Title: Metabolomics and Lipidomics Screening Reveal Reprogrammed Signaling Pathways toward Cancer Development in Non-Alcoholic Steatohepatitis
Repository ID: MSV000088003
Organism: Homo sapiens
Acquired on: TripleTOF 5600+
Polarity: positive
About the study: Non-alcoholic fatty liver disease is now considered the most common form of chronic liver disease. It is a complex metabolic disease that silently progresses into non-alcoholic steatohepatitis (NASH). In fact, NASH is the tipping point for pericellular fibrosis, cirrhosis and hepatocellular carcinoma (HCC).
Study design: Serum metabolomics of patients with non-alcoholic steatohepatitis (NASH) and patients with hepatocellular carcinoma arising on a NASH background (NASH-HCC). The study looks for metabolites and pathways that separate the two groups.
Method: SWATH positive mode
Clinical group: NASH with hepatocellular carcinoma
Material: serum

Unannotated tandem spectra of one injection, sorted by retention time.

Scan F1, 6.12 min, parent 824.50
112.8944 (100) 114.8940 (36) 211.0856 (17) 212.0888 (21) 246.7846 (52) 355.0687 (82) 431.1058 (20) 556.7867 (45) 592.5276 (46) 607.5808 (24) 685.3678 (12) 728.4222 (52) 730.4978 (39) 744.4114 (13) 787.1100 (54) 790.3544 (27) 808.4544 (41) 809.0685 (54) 809.4178 (41) 810.3344 (41) 816.4265 (41) 821.8642 (83)

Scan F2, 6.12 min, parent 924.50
112.8957 (37) 274.0971 (16) 429.0882 (24) 514.5391 (17) 598.5406 (21) 636.4607 (44) 704.3831 (15) 741.2582 (37) 824.3241 (22) 866.2921 (68) 901.4452 (17) 906.2943 (90) 908.2583 (23) 909.2341 (41) 910.2556 (79) 911.2773 (17) 912.4311 (55) 916.2484 (23) 918.8407 (52) 921.9990 (100) 922.0424 (18) 922.3844 (18)

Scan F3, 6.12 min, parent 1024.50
112.8954 (41) 114.8908 (29) 761.5787 (32) 830.3400 (34) 846.3593 (51) 859.8365 (23) 867.5770 (35) 872.2964 (46) 940.4518 (36) 984.1398 (49) 996.7087 (25) 1000.4440 (99) 1001.1901 (25) 1004.1505 (25) 1008.4422 (50) 1012.4330 (75) 1013.2556 (50) 1014.1548 (25) 1014.2848 (37) 1017.4541 (100) 1017.9317 (12) 1020.9979 (38)

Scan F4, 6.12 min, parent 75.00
50.0165 (2) 51.0205 (5) 53.0009 (7) 53.0374 (5) 55.0539 (4) 56.0483 (5) 56.9656 (3) 57.0348 (3) 58.0312 (3) 59.0490 (100) 60.0454 (16) 60.0795 (4) 61.0265 (11) 61.0387 (13) 69.0435 (24) 70.0622 (6) 72.0426 (3) 72.0798 (6) 73.0636 (5)

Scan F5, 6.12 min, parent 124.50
55.0545 (11) 58.0647 (96) 59.0493 (49) 59.0725 (18) 65.0382 (30) 67.0533 (10) 69.0724 (13) 70.0649 (25) 72.0811 (16) 73.0654 (34) 77.0367 (16) 79.0519 (13) 91.0529 (21) 93.0642 (10) 94.0368 (8) 109.0088 (10) 115.0563 (10) 116.0683 (8) 118.0863 (100) 119.0882 (18) 121.0316 (19) 122.0954 (14)

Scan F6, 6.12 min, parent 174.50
59.0515 (14) 69.0699 (18) 70.0655 (15) 71.0561 (12) 86.0973 (73) 98.0605 (25) 105.0717 (23) 118.0856 (10) 120.0806 (24) 125.1090 (19) 126.0916 (100) 127.0953 (12) 127.1242 (53) 132.1041 (16) 133.0656 (30) 135.0437 (16) 138.0617 (16) 149.0243 (22) 155.1143 (10) 162.1132 (17) 163.0430 (12) 166.0496 (12)

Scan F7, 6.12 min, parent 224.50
69.0688 (11) 85.0271 (49) 93.0678 (13) 115.0540 (13) 117.0645 (16) 149.0223 (48) 159.0655 (25) 160.0755 (100) 161.0808 (17) 163.0836 (12) 165.0553 (21) 173.0803 (26) 173.1276 (14) 177.0525 (13) 203.0542 (15) 205.1588 (67) 206.1642 (14) 207.1730 (12) 217.1040 (17) 218.1280 (37) 220.1815 (24) 221.1277 (13)

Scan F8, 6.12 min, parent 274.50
57.0682 (4) 89.0586 (4) 103.0356 (5) 121.0257 (5) 121.0955 (3) 133.0856 (4) 149.0214 (100) 150.0251 (10) 163.0932 (3) 175.1019 (4) 180.0999 (4) 201.0426 (3) 205.0837 (10) 206.0879 (3) 207.1220 (4) 221.1024 (5) 235.1143 (5) 235.1999 (3) 253.1260 (12) 261.0960 (4) 262.1412 (3) 267.1038 (2)

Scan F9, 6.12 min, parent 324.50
124.0757 (11) 125.0046 (15) 130.0548 (25) 131.0664 (15) 173.1298 (12) 175.0927 (11) 176.0478 (54) 177.1031 (9) 191.1159 (10) 195.1231 (11) 224.0940 (10) 270.0914 (18) 301.1346 (25) 302.1925 (8) 305.0623 (13) 307.1250 (17) 309.1546 (8) 315.1473 (100) 316.1478 (17) 317.1087 (16) 319.1317 (8) 321.1157 (19)

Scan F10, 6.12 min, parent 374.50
73.0471 (24) 149.0217 (86) 195.1134 (30) 199.9226 (23) 224.1293 (17) 265.1627 (22) 266.9997 (76) 291.1703 (17) 339.1603 (17) 349.1335 (24) 351.1047 (28) 355.0707 (100) 356.0696 (37) 357.0701 (36) 363.1104 (17) 363.1616 (77) 364.1707 (17) 365.1224 (64) 367.1443 (24) 371.1006 (57) 372.1049 (25) 372.1911 (21)

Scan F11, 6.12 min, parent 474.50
147.0649 (14) 221.0820 (21) 295.1049 (20) 341.0148 (71) 342.0228 (19) 343.0171 (16) 369.1253 (26) 371.1132 (14) 429.0885 (69) 430.0897 (31) 431.0839 (22) 445.1200 (100) 446.1210 (61) 447.1180 (34) 448.1237 (14) 451.1971 (30) 453.1388 (13) 453.1855 (19) 459.1751 (19) 465.1813 (18) 467.1782 (33) 469.1725 (14)

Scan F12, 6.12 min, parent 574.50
112.8942 (42) 207.0281 (38) 221.0835 (33) 222.0876 (65) 357.0872 (30) 370.1314 (30) 371.1182 (38) 519.2917 (30) 528.2947 (36) 551.2573 (65) 553.1975 (31) 553.2599 (43) 555.1999 (59) 555.2858 (37) 559.2552 (47) 559.3094 (62) 560.2872 (56) 561.2520 (47) 561.2980 (37) 569.2005 (37) 569.2364 (100) 571.2739 (76)

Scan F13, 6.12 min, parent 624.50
218.1344 (5) 221.0829 (21) 222.0836 (7) 267.0008 (14) 281.0495 (11) 295.1110 (7) 355.0705 (75) 356.0726 (21) 357.0692 (19) 400.9875 (6) 600.3763 (5) 606.5793 (12) 609.2036 (6) 610.1813 (100) 611.1832 (94) 611.3364 (9) 612.1851 (48) 613.1701 (20) 614.1650 (7) 615.3445 (8) 617.3990 (39) 618.4046 (16)

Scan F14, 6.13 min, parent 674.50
112.8934 (23) 211.0842 (36) 341.0243 (72) 355.0677 (47) 429.0894 (79) 430.0879 (22) 431.0924 (24) 445.1265 (22) 534.2239 (24) 651.3475 (22) 652.2932 (27) 655.3654 (100) 661.3926 (48) 665.2177 (32) 665.3561 (18) 666.3546 (23) 667.4487 (23) 669.2231 (18) 669.2815 (18) 669.3546 (46) 670.3561 (18) 672.3467 (18)

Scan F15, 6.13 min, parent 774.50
112.8939 (24) 114.8916 (19) 281.0469 (14) 282.0576 (17) 357.0952 (11) 371.0909 (11) 429.0873 (22) 431.0770 (15) 503.1100 (24) 620.5226 (14) 716.7276 (15) 750.4647 (35) 754.5456 (35) 757.2402 (16) 758.2246 (100) 759.2172 (100) 760.2227 (65) 761.2378 (35) 762.2422 (19) 764.1969 (27) 769.4999 (35) 772.2543 (12)

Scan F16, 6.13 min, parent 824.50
112.8958 (28) 211.0851 (55) 281.0429 (19) 415.0377 (24) 417.2295 (71) 538.5707 (27) 556.5630 (62) 598.5299 (28) 605.5433 (29) 610.4951 (29) 612.5167 (87) 614.5110 (43) 634.4394 (73) 800.3841 (33) 802.4470 (33) 803.3434 (33) 804.3324 (82) 805.4503 (66) 810.3992 (100) 821.8922 (84) 822.4771 (67) 822.5622 (50)

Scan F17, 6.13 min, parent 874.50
112.8972 (93) 114.8945 (34) 630.4745 (53) 632.4738 (40) 634.5034 (53) 641.5379 (53) 736.4729 (43) 742.3830 (100) 806.3723 (60) 810.4640 (45) 820.3522 (45) 834.3461 (61) 854.2148 (61) 858.9764 (61) 860.3884 (46) 862.3447 (46) 862.4194 (46) 864.3041 (77) 867.4200 (46) 870.5756 (46) 872.2891 (62) 872.4642 (31)

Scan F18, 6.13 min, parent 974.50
112.8946 (39) 211.0840 (20) 420.6640 (25) 806.2921 (45) 866.2682 (47) 868.5975 (59) 913.3321 (36) 936.5808 (24) 944.3548 (37) 953.4556 (37) 958.4290 (49) 960.4018 (37) 963.3846 (25) 966.2974 (25) 966.3808 (37) 966.5608 (50) 967.3400 (100) 968.3002 (94) 970.3668 (50) 970.9828 (25) 972.4487 (37) 974.5128 (50)

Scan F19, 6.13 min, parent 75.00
51.0216 (4) 53.0023 (13) 53.0398 (3) 55.0548 (5) 56.0475 (2) 57.0328 (3) 58.0266 (5) 58.8686 (5) 59.0501 (100) 60.0479 (6) 61.0382 (12) 65.0406 (2) 69.0447 (19) 70.0667 (2) 71.0551 (2)

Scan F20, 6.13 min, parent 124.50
55.0549 (13) 58.0655 (30) 59.0497 (51) 59.0732 (10) 61.0304 (11) 65.0397 (15) 67.0530 (11) 72.0819 (19) 73.0649 (30) 77.0378 (14) 79.0542 (10) 81.0722 (9) 91.0557 (16) 93.0631 (10) 100.1111 (9) 107.0710 (16) 108.0794 (11) 114.0664 (10) 118.0872 (100) 119.0878 (12) 121.0323 (20) 122.0973 (10)

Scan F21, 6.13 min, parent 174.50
55.0534 (11) 59.0510 (12) 69.0700 (19) 70.0654 (24) 86.0969 (82) 91.0533 (14) 98.0601 (28) 103.0485 (17) 105.0704 (23) 120.0823 (29) 125.1078 (17) 126.0917 (100) 127.1239 (61) 132.1041 (17) 133.0655 (28) 135.0442 (24) 143.1186 (14) 149.0241 (24) 156.1033 (18) 162.1134 (23) 163.0401 (11) 166.0531 (15)

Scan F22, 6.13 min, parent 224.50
85.0269 (68) 91.0523 (16) 93.0690 (17) 115.0529 (22) 117.0630 (16) 121.0629 (16) 129.0680 (22) 149.0200 (56) 159.0660 (20) 160.0737 (100) 161.0822 (21) 165.0535 (16) 173.0791 (30) 173.1269 (15) 177.1266 (18) 205.1571 (76) 206.1613 (14) 218.1255 (35) 219.1734 (21) 220.1816 (23) 221.1265 (19) 222.1144 (19)

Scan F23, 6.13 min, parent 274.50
57.0688 (3) 87.0432 (3) 89.0574 (4) 103.0384 (6) 119.0755 (3) 121.0281 (4) 131.0684 (5) 133.0848 (5) 147.0650 (3) 149.0225 (100) 150.0253 (8) 151.0950 (2) 180.1027 (3) 195.1088 (2) 201.0472 (2) 205.0860 (8) 207.1232 (7) 221.1041 (5) 235.1174 (5) 239.1474 (5) 253.1268 (17) 261.1288 (4)

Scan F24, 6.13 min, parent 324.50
124.0780 (12) 125.0051 (13) 130.0547 (21) 175.0995 (15) 176.0491 (52) 178.0516 (10) 181.0777 (11) 191.1138 (10) 195.1203 (13) 197.9257 (12) 224.0970 (13) 270.0909 (20) 301.1375 (26) 302.1951 (11) 305.0653 (13) 309.1606 (11) 313.0662 (11) 315.1497 (100) 316.1532 (17) 317.1048 (18) 319.1395 (13) 321.1389 (50)

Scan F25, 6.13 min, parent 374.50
73.0447 (33) 129.0526 (19) 149.0220 (63) 162.0883 (22) 195.1104 (24) 199.9211 (19) 266.9966 (49) 267.9972 (22) 268.9952 (22) 339.1665 (20) 341.1799 (21) 349.1354 (52) 351.1059 (29) 355.0699 (100) 356.0731 (50) 357.0705 (33) 363.1047 (18) 363.1627 (32) 365.1216 (38) 367.1452 (30) 371.1001 (48) 372.1108 (25)

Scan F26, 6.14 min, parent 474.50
147.0653 (33) 207.0327 (28) 221.0847 (39) 281.0554 (18) 295.1058 (20) 341.0190 (88) 342.0187 (32) 343.0160 (27) 344.0157 (12) 369.1202 (26) 429.0898 (58) 430.0903 (32) 431.0863 (13) 445.1171 (100) 446.1209 (59) 447.1281 (26) 453.1902 (13) 459.1736 (26) 462.1465 (14) 463.1451 (20) 467.1723 (19) 469.1704 (14)

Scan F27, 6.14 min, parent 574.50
281.0538 (32) 309.1076 (45) 489.2968 (51) 534.1749 (34) 550.3910 (39) 551.2133 (44) 552.2084 (52) 553.2302 (77) 555.1970 (97) 555.2405 (40) 557.1814 (40) 557.2266 (32) 558.2816 (60) 559.2463 (65) 561.2737 (65) 562.2631 (35) 565.3240 (70) 567.2245 (100) 569.2354 (68) 569.3651 (35) 571.4539 (33) 572.1812 (30)

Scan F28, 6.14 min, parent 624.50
221.0830 (26) 222.0873 (12) 267.0008 (12) 281.0516 (18) 282.0506 (9) 355.0703 (77) 356.0698 (28) 357.0650 (18) 358.0779 (8) 600.3694 (11) 601.3702 (7) 607.2006 (17) 609.1917 (9) 610.1866 (100) 611.1902 (61) 612.1812 (45) 613.2002 (18) 614.1975 (11) 617.4090 (13) 618.4022 (7) 619.2217 (17) 621.2159 (10)

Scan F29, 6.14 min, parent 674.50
221.0862 (35) 297.0945 (25) 313.0642 (23) 341.0162 (21) 355.0674 (28) 429.0819 (100) 430.0862 (62) 431.0806 (37) 432.0888 (23) 572.5563 (35) 651.2466 (24) 654.2739 (28) 654.4075 (19) 655.3422 (76) 656.3548 (36) 658.4056 (24) 661.2679 (36) 667.4049 (39) 668.3276 (29) 670.3255 (29) 671.4388 (19) 672.2515 (24)

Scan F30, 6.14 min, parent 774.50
112.8946 (18) 114.8863 (12) 147.0654 (12) 246.7760 (15) 264.8409 (12) 281.0506 (61) 318.7207 (17) 322.7116 (22) 357.0738 (9) 370.1266 (21) 415.0607 (34) 429.1000 (5) 444.6793 (5) 503.1071 (35) 504.0828 (16) 740.6717 (7) 758.2114 (100) 759.2131 (63) 760.2109 (40) 766.4629 (60)

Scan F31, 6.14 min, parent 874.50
112.8914 (62) 204.0854 (24) 318.7189 (35) 373.0768 (25) 449.3494 (27) 498.5840 (48) 518.7383 (39) 551.4915 (30) 579.5148 (41) 580.5420 (41) 605.5502 (42) 626.4928 (32) 766.3652 (35) 831.5175 (25) 852.8203 (50) 853.6082 (100) 857.2968 (25) 859.8706 (100) 860.3842 (50) 861.4326 (38) 866.5010 (25) 868.3685 (38)

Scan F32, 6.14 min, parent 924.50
112.8950 (22) 114.8875 (14) 211.0777 (25) 254.8182 (8) 431.0970 (33) 598.5403 (19) 632.4880 (20) 741.2730 (29) 866.3804 (23) 900.4755 (16) 902.3114 (24) 904.2341 (32) 906.2621 (87) 906.3947 (24) 907.2446 (72) 910.2617 (79) 910.7049 (24) 911.2632 (16) 914.2243 (16) 916.5402 (32) 922.0093 (100) 922.0810 (16)

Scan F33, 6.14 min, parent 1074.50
112.8973 (35) 114.8935 (23) 116.8966 (17) 213.0837 (22) 686.6595 (20) 808.3306 (22) 866.3015 (23) 878.2972 (23) 892.2349 (34) 916.2238 (47) 942.2988 (12) 1031.7627 (49) 1053.4912 (100) 1054.1652 (50) 1054.2523 (37) 1058.3097 (100) 1059.5000 (50) 1060.4794 (38) 1062.1494 (25) 1066.8584 (50) 1070.3671 (25) 1071.3514 (38)

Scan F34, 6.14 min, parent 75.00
53.0016 (16) 53.0404 (7) 55.0539 (14) 58.0294 (2) 59.0493 (100) 60.0462 (12) 60.0791 (3) 61.0383 (11) 65.0369 (3) 69.0451 (13) 70.0637 (9) 72.0470 (4) 72.0783 (5)

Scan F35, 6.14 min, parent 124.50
55.0549 (9) 58.0650 (50) 59.0487 (34) 59.0714 (21) 65.0388 (16) 67.0522 (9) 69.0701 (8) 70.0641 (16) 72.0805 (14) 73.0642 (39) 77.0380 (15) 81.0706 (11) 91.0544 (22) 93.0657 (11) 97.0641 (8) 100.0744 (12) 108.0839 (12) 114.0699 (11) 118.0862 (100) 119.0888 (12) 121.0285 (26) 122.0960 (11)

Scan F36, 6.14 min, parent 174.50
59.0504 (15) 69.0690 (20) 70.0640 (17) 73.0642 (14) 86.0950 (80) 98.0575 (22) 105.0680 (16) 120.0796 (32) 125.1059 (19) 126.0890 (100) 127.1212 (62) 132.1008 (17) 133.0648 (24) 135.0432 (19) 149.0229 (24) 155.1121 (15) 156.0994 (18) 157.0948 (17) 158.0252 (14) 162.1111 (42) 163.0396 (15) 166.0491 (16)

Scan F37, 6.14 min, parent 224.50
85.0271 (100) 89.0586 (22) 91.0519 (18) 115.0535 (15) 117.0634 (21) 129.0664 (17) 131.0848 (16) 133.0944 (22) 149.0242 (64) 159.0640 (18) 160.0752 (100) 161.0792 (20) 163.0761 (16) 165.0539 (19) 173.0804 (39) 205.1592 (98) 217.1083 (29) 218.1281 (55) 219.1291 (18) 219.1732 (23) 220.1813 (29) 221.1296 (25)

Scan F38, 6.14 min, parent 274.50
89.0600 (7) 103.0391 (12) 121.0864 (5) 131.0687 (8) 133.0876 (19) 147.0676 (5) 149.0237 (100) 150.0255 (10) 151.0968 (5) 177.1133 (4) 191.0908 (4) 205.0878 (15) 207.1246 (19) 221.1053 (5) 235.1210 (14) 239.1517 (23) 240.1545 (5) 253.1303 (48) 254.1352 (10) 261.1320 (22) 267.1114 (4) 270.2782 (4)

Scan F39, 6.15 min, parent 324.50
124.0757 (11) 125.0041 (21) 130.0561 (26) 131.0703 (12) 133.0947 (15) 151.0948 (14) 175.0920 (22) 176.0484 (55) 195.1175 (14) 219.1177 (11) 224.0968 (14) 270.0901 (22) 301.1357 (19) 305.0627 (15) 305.1379 (19) 307.1579 (11) 309.1580 (12) 313.0623 (12) 315.1478 (100) 316.1533 (14) 317.1135 (14) 321.1489 (30)

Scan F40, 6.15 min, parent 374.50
73.0472 (16) 129.0550 (13) 149.0239 (42) 162.0913 (14) 229.0994 (17) 267.0026 (57) 268.0018 (12) 281.0482 (14) 331.1270 (13) 349.1478 (19) 351.1080 (16) 353.1516 (14) 355.0739 (100) 356.0714 (36) 357.0734 (27) 358.0749 (13) 361.1534 (13) 363.1687 (25) 365.1271 (34) 367.1505 (20) 371.0995 (51) 372.1054 (20)

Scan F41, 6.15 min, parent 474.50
147.0673 (20) 207.0331 (23) 221.0856 (35) 295.1067 (21) 341.0207 (100) 342.0237 (42) 343.0182 (21) 369.1297 (19) 429.0911 (59) 430.0916 (29) 431.0908 (21) 443.2092 (18) 445.1239 (69) 446.1252 (32) 447.1253 (21) 450.2039 (21) 451.2065 (36) 452.2019 (15) 453.1718 (34) 465.1977 (20) 467.2032 (37) 469.1731 (26)

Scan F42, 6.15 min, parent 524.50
147.0677 (16) 221.0850 (23) 281.0522 (100) 282.0534 (31) 283.0511 (22) 299.0632 (12) 341.0168 (13) 415.0400 (26) 489.3042 (12) 503.1072 (24) 504.1112 (19) 504.3235 (11) 505.1184 (17) 509.2132 (15) 511.2311 (10) 512.2458 (10) 513.2690 (10) 515.2134 (10) 519.1465 (31) 520.1366 (16) 521.1486 (15) 522.1489 (12)

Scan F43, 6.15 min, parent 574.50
221.0840 (59) 297.0928 (43) 469.2202 (34) 541.2766 (79) 551.2232 (79) 552.2335 (47) 552.3305 (35) 553.1539 (56) 553.2262 (82) 554.2838 (42) 556.3607 (54) 557.2469 (42) 558.2704 (71) 559.2733 (94) 560.2484 (40) 561.2858 (56) 566.1357 (59) 567.1680 (48) 568.1813 (43) 569.2015 (74) 570.2203 (69) 571.2125 (100)

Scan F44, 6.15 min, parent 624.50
221.0848 (24) 222.0822 (8) 267.0013 (16) 267.9975 (7) 281.0505 (13) 355.0706 (85) 356.0713 (33) 357.0676 (19) 400.9920 (10) 401.9841 (8) 601.2066 (7) 601.3619 (11) 608.3499 (11) 609.1973 (7) 610.1816 (100) 611.1843 (54) 612.1802 (41) 612.3568 (7) 613.1838 (17) 614.1796 (9) 617.4061 (18) 620.2548 (7)

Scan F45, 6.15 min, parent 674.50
221.0859 (40) 281.0536 (22) 297.0909 (57) 341.0123 (95) 342.0121 (46) 355.0779 (49) 356.0744 (18) 429.0861 (100) 430.0876 (49) 431.0943 (61) 532.9023 (22) 634.6132 (18) 651.2389 (24) 654.3094 (18) 654.4720 (24) 656.3577 (18) 657.3365 (24) 658.3362 (30) 663.2626 (18) 663.4772 (24) 664.4525 (24) 670.3315 (54)

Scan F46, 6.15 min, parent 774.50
112.8943 (13) 281.0522 (22) 429.0803 (24) 503.0990 (20) 504.1173 (13) 750.4078 (20) 750.4713 (50) 751.4878 (43) 754.4286 (13) 757.2863 (13) 758.2290 (98) 759.2220 (65) 759.2722 (16) 759.4074 (13) 760.2194 (100) 760.4842 (13) 761.2183 (65) 762.3519 (17) 762.8734 (25) 764.3795 (21) 768.1679 (22) 768.3167 (13)

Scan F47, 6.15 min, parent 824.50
112.8952 (31) 114.8963 (37) 211.0887 (64) 281.0469 (79) 355.0744 (65) 406.6959 (40) 416.2171 (35) 494.6654 (33) 519.6841 (45) 598.5190 (36) 608.5387 (36) 612.5008 (36) 668.4337 (89) 672.4780 (51) 696.4821 (39) 728.4269 (100) 786.3537 (41) 804.4038 (42) 806.2914 (56) 811.2475 (56) 811.3441 (56) 821.9095 (56)

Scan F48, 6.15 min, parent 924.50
112.8922 (33) 114.8921 (32) 710.4571 (39) 852.2541 (37) 869.3294 (25) 870.3087 (38) 878.3383 (25) 901.6054 (67) 903.4648 (51) 906.2425 (80) 907.2613 (64) 908.2324 (61) 908.3403 (32) 909.2715 (42) 910.2141 (80) 911.9874 (25) 912.2336 (51) 914.2565 (90) 918.1818 (48) 920.3094 (39) 921.9938 (100) 922.9981 (26)

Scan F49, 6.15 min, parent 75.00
51.0216 (5) 52.0299 (4) 53.0028 (19) 53.0377 (6) 55.0538 (13) 56.0514 (5) 58.0285 (2) 58.0669 (4) 59.0508 (100) 60.0469 (13) 61.0384 (10) 65.0395 (2) 67.0537 (3) 69.0449 (25) 70.0647 (11) 72.0805 (6) 73.0667 (4)

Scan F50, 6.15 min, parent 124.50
55.0542 (30) 56.0503 (13) 57.0682 (13) 58.0654 (100) 59.0486 (49) 59.0724 (37) 65.0387 (35) 67.0546 (12) 69.0690 (16) 70.0648 (32) 72.0801 (23) 73.0653 (37) 77.0392 (27) 79.0543 (15) 81.0691 (22) 83.0497 (12) 91.0548 (38) 93.0634 (18) 107.0787 (17) 118.0856 (100) 121.0289 (34) 122.0981 (16)

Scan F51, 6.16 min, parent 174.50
59.0506 (14) 69.0693 (14) 70.0651 (17) 73.0641 (14) 86.0958 (64) 91.0545 (14) 98.0593 (21) 105.0695 (20) 120.0809 (32) 125.1071 (20) 126.0918 (100) 127.1235 (53) 132.1010 (23) 133.0655 (27) 135.0437 (19) 138.0636 (14) 149.0238 (29) 151.1085 (13) 155.1150 (14) 156.1016 (18) 162.1147 (30) 166.0534 (14)

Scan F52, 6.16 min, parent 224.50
85.0273 (96) 89.0588 (58) 127.1141 (21) 129.0705 (21) 133.0869 (64) 149.0219 (82) 159.0670 (45) 160.0746 (100) 173.0818 (59) 173.1289 (21) 177.1252 (30) 195.1261 (22) 203.0547 (30) 205.1612 (93) 207.1705 (23) 214.0936 (24) 217.1074 (32) 218.1315 (63) 219.1749 (30) 220.1827 (35) 221.1344 (33) 222.1162 (25)

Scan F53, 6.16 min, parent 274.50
87.0454 (10) 89.0608 (31) 103.0402 (23) 121.0867 (11) 131.0711 (15) 133.0872 (43) 147.0659 (7) 149.0249 (100) 150.0282 (9) 151.0970 (6) 177.1126 (7) 205.0879 (9) 207.1246 (26) 221.1078 (6) 235.1194 (20) 239.1524 (61) 240.1524 (9) 253.1308 (71) 254.1330 (16) 261.1339 (60) 262.1371 (10) 267.1086 (7)

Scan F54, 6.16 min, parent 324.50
87.0451 (24) 102.0362 (22) 125.0048 (56) 130.0546 (68) 131.0705 (27) 133.0828 (23) 151.0972 (25) 173.0774 (18) 176.0483 (90) 191.1125 (21) 201.0880 (19) 217.1030 (35) 224.0985 (26) 301.1378 (36) 305.0641 (25) 305.1397 (43) 307.0871 (26) 313.0680 (42) 315.1476 (100) 316.1487 (24) 317.1155 (31) 321.1371 (68)

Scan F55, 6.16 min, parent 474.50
147.0659 (29) 207.0358 (25) 221.0852 (22) 281.0523 (19) 295.1052 (32) 341.0191 (100) 342.0233 (31) 343.0169 (30) 369.1238 (24) 429.0919 (62) 430.0904 (25) 431.0956 (27) 445.1245 (86) 446.1274 (41) 447.1219 (23) 450.2177 (16) 451.2032 (31) 453.1856 (35) 463.1568 (21) 465.1944 (17) 467.2034 (36) 469.2184 (22)

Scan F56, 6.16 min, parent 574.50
221.0868 (42) 297.0939 (71) 313.0682 (38) 370.1189 (46) 551.2247 (36) 552.2010 (41) 552.2574 (34) 553.2170 (66) 554.2346 (40) 555.2126 (54) 557.2169 (45) 557.2702 (36) 558.2816 (100) 560.2380 (57) 561.2794 (62) 562.3658 (34) 568.3126 (36) 569.2439 (76) 570.3292 (83) 571.1888 (35) 571.2512 (44) 572.2484 (35)

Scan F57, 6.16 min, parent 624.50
221.0837 (27) 266.9927 (7) 281.0495 (17) 326.9592 (7) 329.0449 (7) 355.0693 (80) 356.0749 (22) 357.0691 (21) 371.0981 (8) 416.0335 (6) 602.2960 (7) 603.2861 (8) 608.3502 (6) 610.1832 (100) 611.1869 (54) 612.1849 (47) 613.1800 (19) 613.2505 (11) 614.1803 (11) 615.2355 (12) 617.4041 (10) 618.4139 (8)

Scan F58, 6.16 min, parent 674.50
221.0902 (30) 297.0988 (47) 313.0608 (19) 341.0172 (49) 355.0776 (21) 369.1238 (19) 429.0916 (100) 430.0915 (34) 431.0826 (43) 651.2432 (18) 655.3641 (60) 656.3648 (23) 658.4486 (32) 661.4147 (19) 665.2900 (19) 666.2374 (19) 667.4044 (66) 668.4329 (56) 669.2079 (19) 670.3409 (19) 671.2371 (28) 671.3176 (37)

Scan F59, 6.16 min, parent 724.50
112.8966 (53) 114.8959 (18) 297.0860 (31) 313.0630 (45) 416.2320 (18) 434.2169 (19) 486.7818 (20) 566.4995 (28) 584.8062 (22) 703.4241 (24) 704.4246 (40) 706.3074 (32) 706.4088 (24) 707.3287 (32) 708.3168 (24) 709.7308 (24) 713.3208 (16) 714.9058 (16) 715.3030 (100) 716.3566 (16) 716.4700 (16) 717.4569 (24)

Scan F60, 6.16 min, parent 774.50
112.8951 (24) 114.8922 (14) 304.7431 (10) 356.0762 (10) 429.0998 (20) 498.5805 (9) 503.1059 (19) 505.1103 (9) 734.4999 (15) 745.7454 (11) 751.4572 (15) 753.4165 (11) 758.2198 (60) 758.3826 (15) 759.2321 (100) 759.4719 (15) 760.2213 (52) 761.2250 (38) 762.2161 (19) 766.4623 (15) 767.7609 (35) 768.4067 (23)

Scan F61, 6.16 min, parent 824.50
112.8950 (44) 114.8916 (41) 211.0839 (58) 241.9940 (29) 341.0066 (28) 355.0696 (100) 406.6902 (30) 598.5363 (46) 611.5001 (37) 612.5212 (42) 614.5176 (28) 652.5093 (58) 730.4217 (31) 788.3945 (42) 790.3348 (32) 803.8552 (53) 808.6591 (43) 810.4617 (70) 813.4211 (43) 821.0716 (32) 821.9338 (97) 822.8949 (49)

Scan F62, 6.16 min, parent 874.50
112.8939 (73) 114.8911 (42) 644.4338 (65) 650.4678 (44) 700.4218 (45) 704.4111 (51) 709.5164 (45) 711.5190 (46) 746.3819 (88) 816.3560 (49) 820.3394 (49) 839.3622 (49) 857.7095 (50) 857.7923 (50) 858.6073 (38) 859.0294 (100) 860.3669 (95) 861.2867 (50) 861.3992 (76) 862.5347 (38) 866.3233 (50) 868.3220 (75)

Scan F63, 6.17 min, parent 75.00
53.0012 (9) 55.0127 (2) 55.0518 (6) 56.0444 (7) 57.0539 (5) 58.0428 (2) 58.0622 (5) 59.0489 (100) 60.0450 (14) 61.0355 (12) 65.0361 (2) 67.0543 (3) 67.9908 (5) 68.0483 (2) 69.0422 (26) 70.0634 (3) 72.0428 (5) 72.0804 (7) 73.0624 (2)
